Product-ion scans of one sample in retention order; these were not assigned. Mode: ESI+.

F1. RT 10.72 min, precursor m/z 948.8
M/Z	441.3	442.3	530.5	438.5	362.9	522.6	226.9	948.8	671.6	739.8	371.3	375.3	405.3	432.2	516.3	538.1	419.3	159.0	676.9	439.3	444.3	811.5	149.0	197.1	301.2	430.9	443.6	906.8	268.9	404.9	531.5	852.5	624.3	451.2	533.2	542.8
Rel. Int.	1000	261	181	158	147	138	125	125	110	108	99	99	99	99	99	99	97	95	95	93	93	91	86	86	86	86	86	86	84	84	84	82	80	78	78	78

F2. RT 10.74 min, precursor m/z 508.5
M/Z	441.3	508.5	442.3	443.3	459.0	315.2	327.8	506.6	284.3
Rel. Int.	1000	323	218	38	24	22	22	22	21

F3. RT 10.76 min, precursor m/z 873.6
M/Z	455.3	441.3	456.3	442.3	457.3	457.3	443.3	315.2	873.6	458.3	453.3
Rel. Int.	1000	902	326	251	68	61	35	30	28	23	22

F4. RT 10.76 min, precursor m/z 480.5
M/Z	441.3	442.3	480.6	443.3	343.1
Rel. Int.	1000	298	277	44	26

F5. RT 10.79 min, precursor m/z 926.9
M/Z	494.6	495.6	441.3	442.3	496.6	505.3	227.0	508.6	443.3	362.9	513.4	509.3	592.8	72.0	414.5	509.4	266.0	492.8	262.9	510.3	464.8	498.9	430.9	441.4	177.1	467.3	244.9	294.9	388.8	456.8	317.9	158.8	420.3	728.8	388.3	49.8
Rel. Int.	1000	473	195	111	92	71	58	46	42	37	32	31	30	29	29	29	28	28	28	28	27	27	26	26	26	25	24	24	24	24	24	23	23	23	22	22

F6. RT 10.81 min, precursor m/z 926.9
M/Z	494.6	495.6	441.3	496.6	442.3	227.0	508.6	506.3	362.9	509.3	443.3	498.9	509.5	430.9	926.9	239.2	497.6	454.8
Rel. Int.	1000	347	171	65	61	42	36	33	31	31	28	25	24	23	22	22	21	21

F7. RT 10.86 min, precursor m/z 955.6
M/Z	455.3	456.3	522.6	523.3	887.6	955.6	441.3	523.6	888.6	430.9	362.9	651.9	457.3	524.4	887.5	494.6	532.5	453.3	284.4	315.2	616.9	457.4	363.1	445.9	520.6	524.8	535.4	388.8	955.7	159.0	214.1	524.8	329.2	523.4	736.4	868.7
Rel. Int.	1000	334	200	136	111	92	85	76	75	67	64	64	63	61	61	55	55	54	53	53	52	51	50	50	50	50	50	49	49	48	48	48	46	46	46	45

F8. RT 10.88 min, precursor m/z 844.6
M/Z	455.3	456.3	412.3	244.1	413.3	227.0	414.3	844.6	245.1	457.3	411.1	233.1	258.7	301.1	124.5	428.2	330.2	128.3	272.5	430.9	329.2	566.9	166.5	362.9	415.2	416.8	282.3	333.2	412.2	728.8	124.0	302.0	410.2	412.1	124.9	281.9
Rel. Int.	1000	588	421	352	233	206	194	180	115	114	100	94	89	85	80	80	79	77	76	76	74	73	70	68	67	67	65	65	65	65	64	64	64	64	62	62

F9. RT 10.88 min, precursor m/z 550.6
M/Z	550.6	455.3	547.8	548.6	357.1	441.3	548.4	250.2	482.4	240.9	298.3	547.3	300.4	508.4	545.9	520.4	508.5	444.1	547.3	550.5	170.1	464.5	532.5	315.2	547.4	379.9	287.1	371.6	497.3	548.5	550.4
Rel. Int.	1000	300	88	81	77	75	75	73	73	72	72	72	70	70	70	69	67	64	64	64	62	62	62	61	61	59	56	56	56	56	54

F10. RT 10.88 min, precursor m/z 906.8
M/Z	471.3	494.6	227.0	472.3	634.9	362.9	294.9	498.9	293.0	473.3	430.9	455.3	118.1	770.9	470.9	318.6	159.0	495.6	537.0	366.9	162.1	65.9	527.4	504.4	308.9	480.6	566.9	717.8	837.6	772.7	474.3	478.3	494.7	837.6	91.1	487.5
Rel. Int.	1000	355	332	211	124	107	104	96	84	83	81	74	68	68	63	61	57	57	55	53	51	50	50	49	48	48	47	47	47	46	44	44	44	44	43	43

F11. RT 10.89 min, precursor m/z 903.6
M/Z	471.3	472.3	473.3	226.9	702.9	634.9	566.9	494.6	456.3	467.3	474.3	744.3	770.9	455.3	413.3	468.3	469.9	359.2	362.9	498.8	201.0	159.0	317.3	303.0	306.3	474.4	340.7	483.5	228.0	706.5	578.5	635.9	471.0	481.6	483.4	535.2
Rel. Int.	1000	311	172	121	101	83	67	65	57	57	55	53	51	51	49	48	44	43	40	40	39	38	38	37	37	37	36	36	35	35	34	34	32	32	32	32

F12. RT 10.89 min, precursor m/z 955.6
M/Z	455.3	456.3	523.3	522.6	457.3	887.6	362.9	524.3	227.0	252.9	523.6	441.3	430.9	231.0	351.2	955.6	953.7	276.1	306.0	457.3	352.9	522.2	458.3	267.4	454.8	525.1	537.0	749.1	481.0	659.8	190.0	327.2	466.0	539.3	682.3	716.9
Rel. Int.	1000	464	176	170	123	82	79	72	70	70	68	65	61	55	55	55	54	53	52	50	49	49	48	47	46	46	46	46	45	45	44	44	44	44	44	44

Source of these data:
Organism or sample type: Cyanobacteria
Mass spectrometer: maXis
Study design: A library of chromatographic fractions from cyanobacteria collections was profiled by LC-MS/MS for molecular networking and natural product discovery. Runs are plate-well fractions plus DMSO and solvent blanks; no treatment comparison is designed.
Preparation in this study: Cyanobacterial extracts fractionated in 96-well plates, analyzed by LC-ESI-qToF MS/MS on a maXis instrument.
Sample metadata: method: LC-ESI-qToF MS/MS, maXis
Dataset: Cyanobacteria
